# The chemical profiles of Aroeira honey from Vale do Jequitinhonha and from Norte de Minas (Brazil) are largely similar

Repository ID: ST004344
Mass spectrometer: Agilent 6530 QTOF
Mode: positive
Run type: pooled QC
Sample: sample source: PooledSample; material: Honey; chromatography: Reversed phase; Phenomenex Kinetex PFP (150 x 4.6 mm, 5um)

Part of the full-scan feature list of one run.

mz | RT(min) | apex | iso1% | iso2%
509.149 | 2.46 | 1.4e5 | 19 | 5
363.070 | 2.46 | 2.6e4 | - | -
272.068 | 2.46 | 1.8e4 | 18 | -
525.124 | 2.46 | 1.6e4 | 21 | -
353.093 | 2.46 | 1.2e4 | - | -
248.114 | 2.46 | 1.1e4 | 15 | -
329.085 | 2.46 | 7.8e3 | 17 | -
266.124 | 2.46 | 5.8e3 | - | -
347.096 | 2.47 | 2.4e5 | 11 | 3
291.120 | 2.47 | 3.6e4 | 14 | -
309.130 | 2.47 | 3.5e4 | 13 | 5
273.109 | 2.47 | 2.5e4 | - | -
342.140 | 2.47 | 2.3e4 | - | -
504.193 | 2.47 | 1.5e4 | 24 | 7
325.114 | 2.47 | 1.3e4 | 15 | -
110.976 | 2.47 | 7.4e3 | - | -
473.127 | 2.48 | 2.4e4 | 18 | -
211.061 | 2.48 | 8.0e3 | 16 | -
170.997 | 2.48 | 7.5e3 | - | -
468.172 | 2.48 | 5.8e3 | - | -
307.103 | 2.48 | 5.8e3 | - | -
635.180 | 2.48 | 5.6e3 | 33 | -
289.093 | 2.49 | 2.6e4 | 16 | -
241.071 | 2.49 | 2.1e4 | 11 | -
115.039 | 2.49 | 1.5e4 | 8 | -
223.061 | 2.49 | 1.1e4 | 18 | -
123.044 | 2.49 | 1.1e4 | 14 | -
165.055 | 2.49 | 9.3e3 | - | -
193.050 | 2.49 | 8.4e3 | 20 | -
169.050 | 2.49 | 6.2e3 | - | -
177.055 | 2.49 | 5.4e3 | - | -
757.241 | 2.49 | 5.4e3 | 45 | -
259.085 | 2.49 | 5.2e3 | - | -
127.039 | 2.50 | 1.4e5 | 7 | -
433.135 | 2.50 | 8.3e4 | 21 | 6
145.050 | 2.50 | 5.3e4 | 8 | 8
271.082 | 2.50 | 3.4e4 | - | -
253.071 | 2.50 | 3.1e4 | 16 | -
415.124 | 2.50 | 3.1e4 | 22 | -
264.109 | 2.50 | 2.1e4 | 13 | -
360.151 | 2.50 | 2.0e4 | 16 | -
595.188 | 2.50 | 1.6e4 | 33 | 13
181.050 | 2.50 | 1.2e4 | - | -
111.045 | 2.50 | 9.7e3 | - | -
199.061 | 2.50 | 9.0e3 | - | -
397.113 | 2.50 | 8.6e3 | - | -
151.039 | 2.50 | 8.6e3 | 14 | -
229.071 | 2.50 | 8.5e3 | - | -
163.061 | 2.50 | 7.8e3 | 12 | -
225.082 | 2.50 | 7.3e3 | - | -
207.066 | 2.50 | 7.2e3 | - | -
139.039 | 2.50 | 6.6e3 | 17 | -
149.060 | 2.50 | 6.1e3 | - | -
379.104 | 2.50 | 5.9e3 | 21 | -
247.083 | 2.50 | 5.8e3 | - | -
246.098 | 2.50 | 5.1e3 | - | -
403.124 | 2.50 | 5.1e3 | - | -
567.192 | 2.50 | 5.0e3 | 32 | -
109.029 | 2.51 | 5.3e4 | 11 | -
577.177 | 2.51 | 2.4e4 | 28 | 8
451.145 | 2.51 | 1.4e4 | 31 | -
235.061 | 2.51 | 1.1e4 | 18 | -
739.229 | 2.51 | 8.9e3 | 28 | 12
135.045 | 2.51 | 6.4e3 | - | -
163.040 | 2.51 | 5.8e3 | - | -
116.108 | 2.52 | 7.7e3 | - | -
707.222 | 2.53 | 1.4e4 | 27 | -
146.082 | 2.54 | 4.7e5 | 7 | 1
128.071 | 2.54 | 4.7e4 | 7 | -
671.201 | 2.54 | 4.6e4 | 27 | 9
101.079 | 2.54 | 1.3e4 | - | -
162.113 | 2.54 | 1.0e4 | - | -
995.307 | 2.54 | 7.0e3 | - | -
833.254 | 2.55 | 1.4e4 | 40 | 14
381.081 | 2.56 | 7.8e4 | 14 | 11
292.088 | 2.56 | 1.2e4 | 20 | -
374.167 | 2.56 | 5.3e3 | - | -
365.108 | 2.57 | 1.1e6 | 15 | 4
328.107 | 2.57 | 1.1e4 | - | -
244.065 | 2.57 | 8.7e3 | - | -
337.112 | 2.57 | 6.6e3 | - | -
310.097 | 2.57 | 6.1e3 | - | -
614.182 | 2.57 | 6.0e3 | 51 | -
258.111 | 2.58 | 2.9e4 | 7 | 9
443.124 | 2.58 | 2.8e4 | 35 | -
277.090 | 2.58 | 7.8e3 | - | -
335.095 | 2.58 | 5.6e3 | - | -
451.112 | 2.58 | 5.0e3 | 45 | -
160.097 | 2.59 | 5.6e4 | 9 | -
851.265 | 2.59 | 1.1e4 | 42 | 22
148.097 | 2.60 | 9.7e3 | - | -
691.207 | 2.60 | 5.3e3 | 30 | -
118.087 | 2.61 | 3.8e5 | 5 | 1
458.188 | 2.62 | 8.4e3 | 30 | -
620.241 | 2.63 | 3.2e5 | 24 | 7
116.071 | 2.63 | 2.0e5 | 6 | -
782.293 | 2.63 | 9.6e3 | 32 | -
1028.319 | 2.64 | 1.8e4 | 72 | -
1036.306 | 2.64 | 1.1e4 | 82 | -
296.126 | 2.64 | 7.8e3 | - | -
1031.327 | 2.64 | 7.5e3 | 50 | 21
768.245 | 2.64 | 6.7e3 | 70 | -
1020.327 | 2.64 | 6.2e3 | 83 | -
527.160 | 2.65 | 3.9e5 | 19 | 5
776.235 | 2.65 | 3.3e4 | 62 | -
524.151 | 2.65 | 3.2e4 | 42 | -
543.133 | 2.65 | 2.0e4 | 21 | 12
784.222 | 2.65 | 1.1e4 | 68 | -
140.069 | 2.65 | 9.8e3 | - | -
709.199 | 2.65 | 5.9e3 | 37 | 19
482.185 | 2.65 | 5.6e3 | - | -
689.212 | 2.66 | 5.0e4 | 27 | -
1109.343 | 2.66 | 8.0e3 | 80 | -
516.163 | 2.66 | 5.8e3 | 48 | -
381.080 | 2.67 | 3.2e4 | 12 | 9
857.260 | 2.67 | 1.3e4 | 61 | -
335.095 | 2.67 | 1.2e4 | 17 | -
695.209 | 2.67 | 1.2e4 | 60 | -
532.137 | 2.67 | 6.0e3 | 44 | -
365.107 | 2.67 | 6.6e5 | 13 | 3
349.111 | 2.67 | 9.9e3 | - | -
605.177 | 2.67 | 9.2e3 | 54 | -
439.143 | 2.67 | 5.5e3 | - | -
497.148 | 2.68 | 1.6e4 | 26 | 11
216.123 | 2.68 | 1.2e4 | 12 | -
174.113 | 2.68 | 1.1e4 | - | -
353.092 | 2.68 | 1.0e4 | 31 | -
409.132 | 2.68 | 6.7e3 | - | -
451.111 | 2.68 | 5.3e3 | - | -
234.135 | 2.68 | 5.2e3 | - | -
168.066 | 2.69 | 1.9e4 | - | -
378.177 | 2.69 | 6.8e3 | - | -
326.136 | 2.69 | 6.4e3 | - | -
547.145 | 2.69 | 5.6e3 | 31 | 16
443.124 | 2.70 | 3.3e4 | 35 | -
272.066 | 2.70 | 3.1e4 | 24 | -
128.071 | 2.70 | 2.0e4 | 8 | -
559.096 | 2.70 | 8.1e3 | 24 | 22
277.002 | 2.70 | 7.1e3 | - | -
138.056 | 2.71 | 7.5e5 | 8 | 1
260.114 | 2.71 | 3.8e5 | 12 | -
278.124 | 2.71 | 1.1e5 | 14 | 3
362.098 | 2.71 | 2.9e4 | 31 | -
160.037 | 2.71 | 1.9e4 | - | -
232.120 | 2.71 | 1.4e4 | - | -
214.108 | 2.71 | 1.1e4 | 14 | -
116.047 | 2.71 | 6.4e3 | - | -
263.061 | 2.71 | 5.1e3 | - | -
162.113 | 2.72 | 4.6e4 | 10 | -
242.103 | 2.72 | 1.6e4 | 18 | -
281.071 | 2.72 | 1.5e4 | 27 | -
186.969 | 2.72 | 7.3e3 | - | -
614.181 | 2.72 | 5.1e3 | - | -
130.087 | 2.72 | 1.7e4 | 9 | -
300.107 | 2.72 | 1.2e4 | 12 | -
200.045 | 2.72 | 1.1e4 | - | -
182.034 | 2.72 | 8.3e3 | - | -
174.969 | 2.72 | 4.9e3 | - | -
191.039 | 2.73 | 1.9e4 | 14 | -
110.976 | 2.73 | 1.3e4 | - | -
158.997 | 2.73 | 6.5e3 | - | -
707.221 | 2.73 | 5.5e3 | 26 | -
349.072 | 2.73 | 5.3e3 | 18 | -
203.053 | 2.74 | 5.3e4 | 8 | -
170.997 | 2.74 | 8.9e3 | - | -
143.020 | 2.74 | 6.0e3 | - | -
259.040 | 2.74 | 5.8e3 | - | -
385.092 | 2.74 | 5.4e3 | 22 | -
216.980 | 2.76 | 6.3e3 | - | -
155.021 | 2.77 | 5.5e3 | - | -
206.045 | 2.78 | 6.0e3 | - | -
112.051 | 2.80 | 7.4e3 | - | -
111.045 | 2.81 | 1.4e4 | - | -
292.140 | 2.81 | 9.4e3 | 18 | -
115.039 | 2.81 | 8.4e3 | - | -
233.064 | 2.82 | 7.4e4 | 8 | 3
296.077 | 2.82 | 9.5e3 | 26 | -
189.008 | 2.82 | 6.8e3 | - | -
215.050 | 2.83 | 7.6e3 | 20 | -
139.039 | 2.83 | 6.2e3 | - | -
106.066 | 2.83 | 5.4e3 | - | -
125.071 | 2.84 | 5.2e3 | - | -
395.116 | 2.85 | 3.8e4 | 15 | 5
157.009 | 2.86 | 6.3e3 | - | -
319.101 | 2.86 | 5.3e3 | - | -
379.122 | 2.87 | 5.7e4 | 16 | -
541.174 | 2.87 | 9.7e3 | 21 | -
440.177 | 2.87 | 8.5e3 | 21 | 9
363.090 | 2.88 | 2.1e4 | 18 | -
217.069 | 2.88 | 8.3e3 | - | -
108.045 | 2.88 | 2.0e4 | - | -
435.058 | 2.90 | 5.7e3 | - | -
236.150 | 2.91 | 2.3e4 | 12 | -
291.106 | 2.91 | 9.5e3 | 18 | -
347.096 | 2.93 | 4.6e4 | 15 | -
270.968 | 2.93 | 5.7e3 | - | -
144.102 | 2.94 | 4.5e4 | 10 | -
345.080 | 2.94 | 1.0e4 | 25 | -
126.055 | 2.96 | 6.6e3 | - | -
126.092 | 2.96 | 5.0e3 | - | -
106.066 | 2.97 | 7.6e3 | - | -
149.024 | 2.98 | 5.5e4 | 9 | -
335.095 | 2.98 | 1.2e4 | 13 | -
305.084 | 2.99 | 5.1e3 | - | -
321.116 | 3.01 | 1.3e4 | - | -
317.085 | 3.02 | 6.3e3 | - | -
317.121 | 3.03 | 1.2e4 | 18 | -
172.098 | 3.05 | 5.1e3 | - | -
130.087 | 3.08 | 1.6e4 | 7 | -
407.116 | 3.09 | 5.9e3 | 22 | -
136.062 | 3.10 | 7.0e4 | 7 | -
119.036 | 3.10 | 1.0e4 | - | -
245.065 | 3.11 | 8.1e3 | - | -
302.125 | 3.11 | 7.2e3 | - | -
234.135 | 3.12 | 6.8e3 | - | -
262.130 | 3.13 | 2.0e5 | 12 | 2
275.075 | 3.13 | 1.2e4 | 14 | -
244.119 | 3.14 | 1.5e4 | 16 | -
280.140 | 3.15 | 3.4e4 | 14 | 4
216.124 | 3.15 | 2.1e4 | - | -
123.056 | 3.15 | 1.0e4 | - | -
218.140 | 3.16 | 1.2e4 | 15 | -
124.040 | 3.19 | 8.5e3 | 11 | -
152.071 | 3.20 | 5.0e3 | - | -
144.102 | 3.26 | 4.5e4 | 9 | -
259.080 | 3.31 | 6.3e3 | 11 | -
245.064 | 3.34 | 1.8e4 | 12 | -
217.069 | 3.34 | 5.9e3 | - | -
146.118 | 3.34 | 5.0e3 | - | -
128.071 | 3.36 | 2.7e4 | - | -
218.139 | 3.37 | 1.8e5 | 10 | 1
236.150 | 3.37 | 4.9e4 | 11 | -
124.040 | 3.37 | 1.1e4 | - | -
294.102 | 3.37 | 9.9e3 | 22 | -
407.117 | 3.37 | 9.4e3 | 20 | -
398.202 | 3.37 | 7.4e3 | - | -
442.192 | 3.37 | 6.7e3 | 26 | -
314.085 | 3.37 | 6.2e4 | 13 | 3
238.072 | 3.37 | 2.7e4 | 12 | -
130.050 | 3.37 | 1.7e4 | - | -
303.069 | 3.37 | 1.7e4 | - | -
256.083 | 3.37 | 1.5e4 | - | -
274.093 | 3.37 | 1.2e4 | - | -
110.061 | 3.37 | 1.2e4 | - | -
383.147 | 3.37 | 1.2e4 | 28 | -
158.118 | 3.37 | 8.9e3 | - | -
226.071 | 3.37 | 7.4e3 | - | -
491.137 | 3.37 | 6.2e3 | 23 | -
399.141 | 3.37 | 6.1e3 | - | -
342.155 | 3.37 | 5.2e3 | - | -
437.127 | 3.37 | 5.1e3 | - | -
360.165 | 3.37 | 5.1e3 | 26 | -
363.091 | 3.38 | 6.4e3 | - | -
296.075 | 3.38 | 5.2e3 | - | -
338.124 | 3.39 | 3.6e4 | 17 | -
329.085 | 3.39 | 2.4e4 | - | -
106.066 | 3.42 | 7.2e3 | 16 | -
106.066 | 3.54 | 6.7e3 | - | -
106.066 | 3.69 | 8.1e3 | 7 | -
301.142 | 3.69 | 4.4e4 | 19 | -
338.124 | 3.80 | 1.9e4 | 20 | -
106.066 | 3.86 | 7.0e3 | - | -
116.977 | 3.86 | 4.9e3 | - | -
275.111 | 3.90 | 5.6e3 | 22 | -
413.267 | 3.93 | 7.7e3 | - | -
106.065 | 4.00 | 6.5e3 | - | -
149.024 | 4.01 | 6.6e4 | 9 | -
121.051 | 4.10 | 1.1e4 | 11 | -
106.066 | 4.17 | 7.7e3 | - | -
136.062 | 4.24 | 3.2e4 | 9 | -
268.105 | 4.25 | 1.8e4 | 15 | -
106.066 | 4.31 | 5.2e3 | - | -
106.066 | 4.47 | 7.0e3 | - | -
268.105 | 4.61 | 2.1e4 | 15 | -
136.062 | 4.62 | 3.9e4 | 8 | 2
344.135 | 4.74 | 2.8e4 | - | -
327.128 | 4.74 | 1.2e4 | - | -
326.124 | 4.78 | 7.0e4 | - | -
345.138 | 4.79 | 5.2e3 | - | -
146.060 | 4.83 | 2.9e4 | 13 | -
237.088 | 4.83 | 4.9e3 | - | -
121.052 | 4.84 | 8.4e3 | 10 | -
106.066 | 4.95 | 5.6e3 | - | -
329.085 | 4.96 | 6.6e3 | 18 | -
119.050 | 4.97 | 2.7e4 | 11 | -
147.044 | 4.97 | 1.8e4 | - | -
136.076 | 4.98 | 1.1e5 | 10 | -
123.045 | 4.98 | 6.8e4 | 10 | 1
165.055 | 4.99 | 3.5e4 | 12 | -
182.082 | 4.99 | 1.0e4 | 15 | -
121.063 | 4.99 | 9.9e3 | - | -
106.066 | 5.05 | 6.8e3 | 15 | -
922.010 | 5.08 | 2.2e4 | 25 | 4
277.148 | 5.09 | 9.8e3 | - | -
294.155 | 5.10 | 1.6e4 | 17 | -
230.139 | 5.11 | 5.3e3 | 22 | -
276.145 | 5.12 | 6.8e4 | - | -
258.134 | 5.14 | 6.0e3 | - | -
106.066 | 5.19 | 5.7e3 | 12 | -
121.051 | 5.25 | 1.1e4 | 9 | -
136.931 | 5.30 | 6.1e3 | - | -
232.155 | 5.38 | 1.6e4 | - | -
146.060 | 5.41 | 5.2e4 | 12 | -
106.066 | 5.44 | 5.0e3 | - | -
302.145 | 5.45 | 5.9e3 | 14 | -
338.124 | 5.46 | 1.5e4 | 20 | -
383.145 | 5.52 | 1.9e4 | 22 | 4
152.057 | 5.53 | 8.4e3 | - | -
137.046 | 5.53 | 7.7e3 | 14 | -
162.103 | 5.59 | 5.1e3 | 15 | -
121.063 | 5.60 | 2.1e4 | - | -
106.066 | 5.62 | 7.3e3 | 16 | -
275.110 | 5.63 | 1.1e4 | 16 | -
146.060 | 5.67 | 7.0e3 | 17 | -
174.055 | 5.69 | 3.1e4 | 12 | -
383.146 | 5.74 | 5.3e3 | 22 | -
232.155 | 5.79 | 6.5e4 | 15 | -
250.165 | 5.80 | 2.7e4 | - | -
140.071 | 5.83 | 5.0e3 | 18 | -
106.065 | 5.84 | 5.5e3 | - | -
160.076 | 5.91 | 5.3e3 | - | -
106.066 | 5.96 | 5.7e3 | - | -
302.145 | 5.97 | 6.2e3 | 15 | -
121.051 | 6.05 | 1.0e4 | - | -
310.129 | 6.23 | 9.2e4 | 19 | 3
292.119 | 6.23 | 3.1e4 | 18 | -
160.076 | 6.27 | 8.2e4 | 11 | 2
130.066 | 6.28 | 7.0e3 | 16 | -
174.150 | 6.35 | 8.0e5 | 10 | 1
311.074 | 6.36 | 1.1e4 | 16 | -
409.197 | 6.36 | 5.9e3 | 29 | -
264.124 | 6.52 | 6.5e4 | 16 | 2
161.068 | 6.52 | 1.2e4 | - | -
310.131 | 6.53 | 1.2e6 | 23 | 3
328.140 | 6.53 | 4.1e5 | 16 | 3
282.135 | 6.53 | 2.6e4 | 19 | 3
132.081 | 6.53 | 1.5e4 | 12 | -
178.087 | 6.54 | 1.7e4 | - | -
372.104 | 6.54 | 5.6e3 | - | -
246.113 | 6.55 | 5.7e3 | - | -
208.098 | 6.55 | 5.4e3 | - | -
292.119 | 6.56 | 8.4e4 | 18 | 3
301.142 | 6.56 | 3.8e4 | 21 | 3
106.067 | 6.56 | 6.1e3 | - | -
109.029 | 6.56 | 9.0e3 | - | -
693.218 | 6.56 | 6.3e3 | - | -
150.027 | 6.56 | 5.7e3 | - | -
350.122 | 6.60 | 2.6e5 | 16 | 3
490.193 | 6.60 | 7.4e4 | 25 | -
472.182 | 6.60 | 2.9e4 | 23 | 6
103.055 | 6.61 | 5.4e5 | 10 | -
121.085 | 6.61 | 4.6e5 | 4 | -
107.050 | 6.61 | 2.2e5 | 7 | 1
166.087 | 6.61 | 1.2e5 | 10 | 1
131.050 | 6.61 | 1.1e5 | 11 | -
119.073 | 6.61 | 2.4e4 | - | -
118.066 | 6.61 | 1.4e4 | - | -
369.113 | 6.61 | 1.3e4 | 29 | -
204.034 | 6.61 | 9.2e3 | 12 | -
531.166 | 6.61 | 8.8e3 | 31 | 10
534.191 | 6.61 | 7.7e3 | 39 | -
120.088 | 6.61 | 1.2e6 | - | -
512.174 | 6.61 | 3.4e4 | 25 | 6
149.060 | 6.61 | 2.9e4 | 11 | -
105.070 | 6.61 | 2.8e4 | - | -
105.045 | 6.61 | 1.8e4 | 10 | -
366.094 | 6.61 | 1.7e4 | 18 | -
102.047 | 6.61 | 5.8e3 | - | -
210.051 | 6.61 | 5.7e3 | 16 | -
148.076 | 6.61 | 5.6e3 | - | -
302.114 | 6.67 | 7.8e3 | 16 | -
320.125 | 6.68 | 6.7e3 | - | -
242.101 | 6.72 | 5.5e3 | - | -
220.118 | 6.73 | 5.1e3 | 18 | -
189.066 | 6.74 | 8.2e3 | - | -
389.179 | 6.76 | 6.5e3 | 20 | -
302.114 | 6.83 | 4.4e4 | 22 | 3
320.125 | 6.83 | 2.5e4 | 19 | 4
110.072 | 6.83 | 6.0e3 | - | -
130.066 | 6.87 | 7.3e3 | - | -
175.087 | 6.88 | 6.6e3 | - | -
266.139 | 6.88 | 2.6e4 | 16 | -
280.119 | 6.88 | 1.4e4 | 21 | -
284.150 | 6.88 | 1.0e4 | 17 | -
367.151 | 6.89 | 1.0e4 | 23 | -
136.076 | 6.91 | 5.2e3 | - | -
290.140 | 6.92 | 5.3e3 | 21 | -
160.076 | 6.93 | 5.6e3 | - | -
389.179 | 6.95 | 1.5e4 | 23 | -
203.053 | 7.04 | 5.8e3 | 14 | -
335.125 | 7.06 | 1.7e4 | 21 | -
178.086 | 7.10 | 1.1e4 | - | -
132.081 | 7.10 | 5.4e3 | - | -
105.070 | 7.14 | 1.2e5 | 12 | -
122.097 | 7.14 | 2.0e4 | - | -
103.055 | 7.14 | 7.1e3 | - | -
331.128 | 7.16 | 6.2e3 | 20 | -
349.139 | 7.16 | 4.9e3 | 28 | -
285.153 | 7.18 | 6.5e3 | - | -
266.139 | 7.20 | 8.3e4 | 18 | -
